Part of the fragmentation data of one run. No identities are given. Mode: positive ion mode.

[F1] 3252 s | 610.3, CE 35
# above 60% of base peak
592.4, 593.4
# 25-60%
473.4
# 5-25%
222.1, 358.3, 360.3, 521.4, 524.2, 539.4, 594.4
# below 5%
372.3, 471.3, 535.4, 574.4

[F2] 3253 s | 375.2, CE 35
# above 60% of base peak
357.2, 366.0
# 25-60%
164.1, 177.0, 257.0, 287.0, 290.0, 326.8, 331.1, 333.5, 347.4, 358.4, 360.8, 366.7

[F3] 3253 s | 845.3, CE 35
# above 60% of base peak
682.3, 826.3, 827.4, 832.5
# 25-60%
664.3, 683.4, 748.9, 763.4, 791.5, 796.9
# 5-25%
462.0, 653.3, 700.4, 739.2

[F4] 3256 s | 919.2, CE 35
# above 60% of base peak
303.0, 757.2
# 5-25%
465.1, 756.5
# below 5%
611.1

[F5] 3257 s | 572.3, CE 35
# above 60% of base peak
374.9
# 25-60%
231.0, 357.1
# 5-25%
230.4, 248.8, 379.3, 392.7, 410.0, 411.0, 554.3
# below 5%
233.1, 380.3, 528.2, 553.4

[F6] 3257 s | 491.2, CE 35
# above 60% of base peak
299.1, 300.1, 474.0
# 25-60%
318.0
# 5-25%
177.0, 255.1, 338.1, 418.5, 432.3, 447.9, 455.8, 460.1, 476.8, 482.8

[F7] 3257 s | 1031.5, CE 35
# above 60% of base peak
739.2, 804.2, 839.3, 885.2, 918.3, 949.9
# 25-60%
577.1, 703.4, 707.3, 894.6, 902.2, 1013.2
# 5-25%
397.2, 814.4

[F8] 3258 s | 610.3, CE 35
# above 60% of base peak
594.4
# 25-60%
360.2
# 5-25%
222.0, 391.4, 473.4, 475.1, 595.5
# below 5%
361.3, 373.4, 374.3, 474.2

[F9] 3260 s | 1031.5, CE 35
# above 60% of base peak
577.2, 739.3, 841.5, 953.5, 1022.4
# 25-60%
411.3, 455.2, 545.2, 898.2, 902.1, 915.2, 987.1, 1013.2, 1017.4

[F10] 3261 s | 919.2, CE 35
# above 60% of base peak
757.0
# 25-60%
303.0
# 5-25%
465.1

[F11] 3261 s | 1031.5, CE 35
# above 60% of base peak
740.2, 839.3, 1010.2
# 25-60%
549.6, 684.5, 722.6, 725.0, 739.1, 821.9, 849.2, 869.5, 870.3, 913.0, 1014.4

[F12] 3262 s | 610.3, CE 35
# above 60% of base peak
360.2, 594.4
# 25-60%
595.4
# 5-25%
222.1, 361.2, 391.3, 474.2, 475.2
# below 5%
236.2, 373.4, 374.3, 473.2, 541.2, 596.4

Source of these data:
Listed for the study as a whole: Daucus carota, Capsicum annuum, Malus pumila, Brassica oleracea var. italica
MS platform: LTQ-FT (Thermo Fisher Scientific)
Sample: organism: Solanum melongena; isolate: KDRI2022_SE62_KP006; tissue: fruit
Project: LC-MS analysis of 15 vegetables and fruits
